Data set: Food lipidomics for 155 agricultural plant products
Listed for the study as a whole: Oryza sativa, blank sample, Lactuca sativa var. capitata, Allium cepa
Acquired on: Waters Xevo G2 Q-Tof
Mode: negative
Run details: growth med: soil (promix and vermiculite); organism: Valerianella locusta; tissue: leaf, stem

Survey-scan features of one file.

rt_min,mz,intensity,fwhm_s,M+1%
8.76,159.978,2.5e2,2,-
8.77,697.475,3.8e2,5,-
8.77,142.883,3.9e2,4,-
8.77,430.628,3.7e2,1,-
8.77,123.056,2.6e2,3,-
8.77,182.836,2.2e2,5,-
8.77,219.842,3.9e2,2,-
8.77,951.501,3.4e2,1,-
8.77,1373.998,1.9e2,3,-
8.78,673.472,2.4e2,1,-
8.78,101.940,2.4e2,1,-
8.78,187.940,5.3e2,1,-
8.78,221.840,4.3e2,3,-
8.79,1448.948,2.8e2,2,-
8.80,1373.966,2.2e2,2,-
8.80,195.815,4.4e2,2,-
8.81,257.822,2.6e2,1,-
8.81,696.474,3.4e2,2,-
8.81,162.843,3.2e2,2,-
8.81,134.038,2.8e2,5,-
8.81,127.052,2.5e2,2,-
8.82,938.529,3.1e2,3,-
8.82,672.471,6.6e2,3,-
8.82,1462.040,3.3e2,2,-
8.82,255.824,2.6e2,3,-
8.83,697.488,5.5e2,2,-
8.83,121.032,4.0e2,1,-
8.83,322.717,3.7e2,2,-
8.83,219.848,3.5e2,5,-
8.83,619.650,3.6e2,2,-
8.83,106.041,2.4e2,2,-
8.83,124.051,2.2e2,3,-
8.83,130.042,3.1e2,2,-
8.83,320.713,2.3e2,2,-
8.84,142.881,4.2e2,3,-
8.84,288.758,4.0e2,1,-
8.84,199.806,4.0e2,2,-
8.84,769.429,2.3e2,1,-
8.84,324.710,2.0e2,2,-
8.85,696.460,5.3e2,2,-
8.85,951.526,4.4e2,2,-
8.85,952.512,2.9e2,2,69
8.85,937.552,6.2e2,3,61
8.85,672.466,5.3e2,2,-
8.85,124.055,4.7e2,2,-
8.85,136.051,2.9e2,2,-
8.86,139.000,6.2e2,3,-
8.86,127.052,1.9e2,1,-
8.87,671.467,7.8e2,2,-
8.87,199.805,3.4e2,5,-
8.87,139.008,2.7e2,2,-
8.88,673.471,4.3e2,2,-
8.88,159.978,4.0e2,2,-
8.88,939.531,2.8e2,2,-
8.88,693.443,2.3e2,2,-
8.89,697.481,4.2e2,4,-
8.89,322.717,4.2e2,1,-
8.89,110.032,3.0e2,2,-
8.89,669.449,5.7e2,5,-
8.89,197.809,5.0e2,2,-
8.89,1449.026,3.6e2,1,-
8.90,937.541,4.1e2,3,-
8.90,123.056,2.8e2,4,-
8.90,130.042,2.6e2,4,-
8.90,110.043,2.4e2,2,-
8.90,324.710,2.4e2,2,-
8.91,221.847,3.8e2,5,-
8.92,669.459,6.0e2,2,-
8.92,693.454,3.1e2,3,-
8.92,261.903,2.6e2,2,-
8.92,322.721,2.6e2,2,-
8.92,320.714,2.4e2,2,-
8.92,138.022,2.2e2,3,-
8.92,195.810,4.8e2,2,-
8.92,159.975,3.3e2,3,-
8.92,187.941,2.5e2,2,-
8.92,939.532,2.4e2,1,-
8.93,142.885,4.2e2,5,-
8.93,239.067,2.0e2,1,-
8.93,116.927,4.5e2,2,-
8.93,219.845,4.1e2,2,-
8.93,101.935,2.7e2,2,-
8.93,124.051,2.5e2,5,-
8.93,134.893,2.4e2,3,-
8.94,282.919,2.0e2,3,-
8.95,1402.014,4.5e2,6,-
8.96,697.482,2.5e2,2,-
8.96,693.452,3.6e2,3,-
8.97,1403.027,3.1e2,2,-
8.97,691.440,1.9e2,3,-
8.97,322.720,3.9e2,3,-
8.98,144.881,5.3e2,5,-
8.98,134.037,3.6e2,3,-
8.98,951.507,6.0e2,2,-
8.99,320.716,4.1e2,1,-
8.99,219.845,4.1e2,5,-
8.99,937.526,5.1e2,4,-
9.00,669.442,4.5e2,2,-
9.00,324.712,4.4e2,3,-
9.00,106.040,2.2e2,2,-
9.00,113.001,2.0e2,1,-
9.00,123.058,1.9e2,3,-
9.00,673.470,3.4e2,1,-
9.01,672.474,4.2e2,3,-
9.01,953.513,1.8e2,2,-
9.02,142.882,4.0e2,2,-
9.02,673.488,2.0e2,4,-
9.03,195.813,5.3e2,2,-
9.03,124.049,3.3e2,2,-
9.03,939.518,2.0e2,2,-
9.03,159.974,3.3e2,2,-
9.04,697.485,4.0e2,3,-
9.04,106.039,2.1e2,1,-
9.05,156.981,3.2e2,2,-
9.05,694.465,2.4e2,3,-
9.05,695.462,7.3e2,2,-
9.05,691.440,4.3e2,2,-
9.05,255.822,2.6e2,2,-
9.05,937.539,5.9e2,5,69
9.05,951.521,3.6e2,1,-
9.07,148.050,2.5e2,4,-
9.07,101.930,2.6e2,1,-
9.08,693.442,4.7e2,2,-
9.08,324.709,3.4e2,2,-
9.08,148.054,3.2e2,3,-
9.08,672.470,3.1e2,2,-
9.08,124.051,3.1e2,2,-
9.09,221.843,4.3e2,2,-
9.09,123.056,1.9e2,3,-
9.10,101.933,4.6e2,1,-
9.10,197.806,4.1e2,5,-
9.10,802.557,2.9e2,2,-
9.10,122.038,2.7e2,2,-
9.11,219.842,5.0e2,3,-
9.11,320.719,3.3e2,2,-
9.11,127.049,2.3e2,2,-
9.12,226.895,1.9e2,1,-
9.12,670.464,2.8e2,5,-
9.13,195.814,5.1e2,5,-
9.13,696.456,4.2e2,2,-
9.13,124.054,2.1e2,3,-
9.13,101.937,2.2e2,1,-
9.13,139.010,2.2e2,2,-
9.13,672.475,4.5e2,4,-
9.13,322.715,3.4e2,2,-
9.14,231.936,2.0e2,1,-
9.15,125.036,2.4e2,4,-
9.15,780.461,2.2e2,2,-
9.15,187.944,3.2e2,3,-
9.16,134.039,2.5e2,4,-
9.16,673.479,3.3e2,2,-
9.16,159.981,2.0e2,3,-
9.17,672.464,4.2e2,6,-
9.17,197.809,3.4e2,2,-
9.18,134.889,4.6e2,1,-
9.18,485.289,2.7e2,2,-
9.18,162.840,2.0e2,2,-
9.18,693.457,2.4e2,2,-
9.18,322.722,4.7e2,4,-
9.18,694.444,3.0e2,1,-
9.18,169.876,2.5e2,3,-
9.19,144.885,3.9e2,2,-
9.19,136.051,2.9e2,2,-
9.19,670.460,2.5e2,3,-
9.20,952.536,2.1e2,2,-
9.20,699.493,1.9e2,2,-
9.21,219.845,4.9e2,3,-
9.21,1403.013,2.4e2,3,-
9.21,672.478,3.7e2,3,-
9.21,939.515,3.2e2,2,-
9.21,123.054,2.8e2,2,-
9.21,937.526,4.6e2,2,-
9.21,951.517,2.0e2,2,-
9.22,137.005,2.5e2,2,-
9.22,124.051,3.1e2,4,-
9.22,485.274,2.6e2,2,-
9.23,107.022,3.2e2,2,-
9.23,197.804,3.2e2,2,-
9.23,257.821,2.2e2,2,-
9.23,320.709,4.7e2,2,-
9.23,115.918,3.0e2,3,-
9.23,975.820,5.6e2,4,36
9.23,670.446,3.6e2,1,-
9.23,324.711,2.1e2,3,-
9.24,133.038,2.3e2,1,-
9.24,195.809,6.2e2,4,-
9.25,144.882,3.7e2,3,-
9.25,130.042,2.8e2,2,-
9.26,669.463,5.6e2,1,-
9.26,256.874,4.4e2,2,-
9.26,199.803,3.9e2,2,-
9.26,974.807,4.9e2,3,-
9.27,197.808,5.5e2,6,-
9.27,951.512,3.2e2,3,38
9.27,187.941,2.5e2,2,-
9.27,976.825,2.2e2,2,-
9.27,125.035,3.9e2,1,-
9.27,792.405,2.2e2,2,-
9.27,136.052,2.7e2,2,-
9.27,157.929,2.6e2,1,-
9.28,322.715,2.8e2,2,-
9.28,106.041,2.5e2,3,-
9.28,428.634,3.7e2,1,-
9.29,975.799,2.1e2,2,-
9.30,142.878,4.7e2,1,-
9.30,130.038,2.0e2,4,-
9.30,951.528,2.3e2,2,-
9.30,219.843,3.2e2,2,-
9.30,144.881,2.7e2,4,-
9.31,150.067,4.3e2,3,-
9.31,257.819,2.2e2,3,-
9.32,221.843,4.4e2,3,-
9.32,320.720,3.3e2,4,-
9.32,485.275,2.4e2,2,-
9.32,670.454,4.1e2,2,-
9.32,696.450,2.9e2,2,-
9.33,952.518,4.6e2,2,-
9.33,159.977,3.3e2,1,-
9.33,975.809,2.3e2,1,-
9.33,671.474,8.5e2,1,52
9.34,142.882,6.6e2,2,-
9.34,136.053,2.6e2,2,-
9.34,939.537,3.3e2,1,-
9.35,322.717,4.2e2,2,-
9.35,159.977,2.8e2,3,-
9.36,951.503,3.6e2,2,-
9.36,263.892,3.4e2,2,-
9.36,691.437,1.9e2,2,-
9.36,110.042,5.2e2,2,-
9.36,219.847,4.0e2,6,-
9.36,134.040,2.2e2,3,-
9.36,137.010,1.9e2,2,-
9.37,101.935,2.6e2,4,-
9.38,696.469,4.9e2,4,-
9.38,673.469,2.4e2,2,-
9.38,226.904,2.0e2,2,-
9.38,144.883,4.7e2,3,-
9.38,127.048,2.0e2,2,-
9.38,697.477,4.3e2,3,-
9.39,670.456,5.4e2,2,-
9.39,162.841,3.0e2,2,-
9.39,255.820,2.0e2,2,-
9.39,951.527,2.3e2,3,86
9.40,148.052,2.7e2,3,-
9.40,139.052,2.0e2,3,-
9.40,197.811,4.5e2,2,-
9.40,672.479,4.2e2,2,-
9.40,101.934,1.8e2,3,-
9.41,938.532,4.2e2,2,-
9.41,142.885,3.6e2,2,-
9.41,255.828,3.2e2,2,-
9.41,182.835,2.0e2,2,-
9.41,138.030,2.7e2,2,-
9.41,112.998,2.2e2,5,-
9.42,195.810,7.1e2,3,-
9.42,146.877,3.0e2,2,-
9.42,201.954,2.6e2,2,-
9.42,937.529,3.4e2,3,-
9.42,1024.840,3.3e2,1,26
9.42,110.037,3.2e2,2,-
9.42,697.470,3.0e2,2,-
9.42,139.011,2.9e2,2,-
9.42,137.035,2.4e2,2,-
9.43,136.051,2.6e2,1,-
9.43,697.487,2.6e2,3,-
9.43,324.967,2.0e2,2,-
9.43,938.549,6.0e2,3,-
9.43,106.043,4.3e2,2,-
9.44,693.452,3.7e2,1,-
9.44,324.715,2.5e2,2,-
9.45,320.719,3.6e2,1,-
9.45,197.806,5.2e2,5,-
9.45,159.978,2.3e2,5,-
9.45,669.457,7.3e2,6,-
9.45,146.971,2.5e2,2,-
9.46,137.009,3.2e2,2,-
9.46,672.466,5.1e2,6,-
9.48,195.812,5.9e2,2,-
9.48,136.052,1.9e2,2,-
9.49,322.715,4.3e2,11,-
9.49,173.082,3.9e2,2,-
9.49,938.528,3.6e2,3,-
9.49,322.710,5.1e2,3,-
9.49,951.506,4.7e2,1,-
9.49,128.035,1.8e2,2,-
9.50,673.479,3.9e2,2,-
9.50,221.841,3.1e2,3,-
9.50,137.038,3.6e2,2,-
9.51,1434.984,2.8e2,3,-
9.51,127.049,2.6e2,3,-
9.51,257.824,1.9e2,3,-
9.52,144.883,3.6e2,4,-
9.52,1097.928,2.9e2,3,-
9.52,136.055,3.1e2,1,-
9.53,693.453,3.5e2,1,-
9.53,146.965,2.0e2,2,-
9.53,144.879,6.7e2,2,-
9.53,195.811,4.6e2,3,-
9.53,670.455,4.6e2,3,-
9.53,1023.839,3.1e2,3,-
9.53,318.720,4.7e2,2,-
9.53,187.942,2.8e2,2,-
9.54,182.839,2.7e2,1,-
9.54,150.068,2.1e2,2,-
9.54,937.533,5.5e2,4,-
9.54,430.626,3.1e2,2,-
9.54,485.274,2.2e2,1,-
9.54,199.798,2.0e2,3,-
9.54,134.037,2.0e2,2,-
9.55,672.480,6.4e2,2,-
9.55,187.946,2.0e2,2,-
9.56,320.715,7.0e2,5,-
9.56,696.475,3.4e2,3,-
9.56,691.443,2.2e2,2,-
9.56,123.055,3.2e2,2,-
9.57,952.524,2.1e2,2,-
9.57,197.813,5.8e2,2,-
9.57,951.490,2.7e2,2,-
9.57,286.764,2.2e2,2,-
9.58,695.467,8.6e2,7,-
9.58,187.941,6.0e2,1,-
9.58,693.452,3.3e2,3,-
9.58,144.878,3.6e2,3,-
9.58,146.965,2.6e2,2,-
9.58,115.919,2.1e2,2,-
9.58,937.518,3.4e2,2,-
9.58,987.859,3.2e2,2,-
9.59,670.457,2.9e2,2,-
9.59,182.837,2.0e2,2,-
9.60,671.462,8.0e2,2,-
9.60,987.842,3.3e2,2,-
9.60,988.870,2.2e2,2,-
9.62,938.531,4.4e2,7,-
9.62,137.009,3.0e2,1,-
9.62,257.817,2.0e2,6,-
9.63,697.485,4.1e2,3,-
9.63,987.852,2.3e2,3,-
9.63,148.053,2.2e2,1,-
9.63,696.478,5.6e2,2,-
9.63,159.978,2.3e2,3,-
9.63,124.051,2.2e2,5,-
9.65,144.882,3.6e2,3,-
9.65,142.884,5.7e2,2,-
9.65,693.456,3.8e2,5,-
9.65,988.862,2.0e2,2,-
9.66,195.810,4.3e2,2,-
9.66,121.032,2.4e2,1,-
9.66,106.042,3.0e2,3,-
9.67,937.535,6.2e2,7,-
9.67,197.806,4.9e2,3,-
9.67,1192.964,2.2e2,2,-
9.67,221.844,3.4e2,2,-
9.67,182.843,2.0e2,2,-
9.69,159.979,2.6e2,2,-
9.70,1004.866,4.2e2,2,-
9.70,124.049,3.1e2,2,-
9.70,112.998,2.3e2,4,-
9.70,697.479,4.9e2,1,-
9.70,673.471,3.2e2,2,-
9.70,199.807,2.4e2,2,-
9.71,823.794,2.4e2,3,-
9.71,756.457,2.6e2,3,-
9.72,197.806,4.6e2,3,-
9.72,696.467,4.3e2,1,-
9.73,144.879,5.7e2,3,-
9.73,221.844,5.2e2,2,-
9.73,1004.848,3.2e2,4,-
9.73,124.051,2.5e2,4,-
9.73,669.452,6.2e2,4,-
9.73,938.539,3.0e2,2,-
9.74,823.806,2.7e2,4,-
9.74,101.933,2.4e2,2,-
9.75,672.461,2.1e2,3,-
9.75,952.512,1.8e2,4,-
9.75,101.935,2.2e2,6,-
9.75,485.286,2.5e2,5,-
9.77,937.525,5.0e2,3,-
9.77,697.474,3.6e2,3,-
9.77,221.837,2.9e2,3,-
9.77,245.943,3.2e2,1,-
9.78,672.473,4.9e2,3,-
9.78,696.477,7.6e2,2,-
9.78,137.008,2.1e2,2,-
9.79,197.810,5.2e2,5,-
9.79,144.882,6.4e2,2,-
9.79,322.715,4.7e2,7,-
9.79,139.010,2.2e2,2,-
9.80,1003.843,4.6e2,2,-
9.80,261.892,4.2e2,2,-
9.80,231.934,3.3e2,2,-
9.80,127.051,5.4e2,2,-
9.81,952.510,2.5e2,2,-
9.81,324.717,2.8e2,2,-
9.81,748.630,2.3e2,2,-
9.81,485.279,2.1e2,3,-
9.82,195.812,4.3e2,4,-
9.82,142.881,3.6e2,4,-
9.82,219.848,4.4e2,2,-
9.82,320.719,4.3e2,1,-
9.82,322.720,2.8e2,3,-
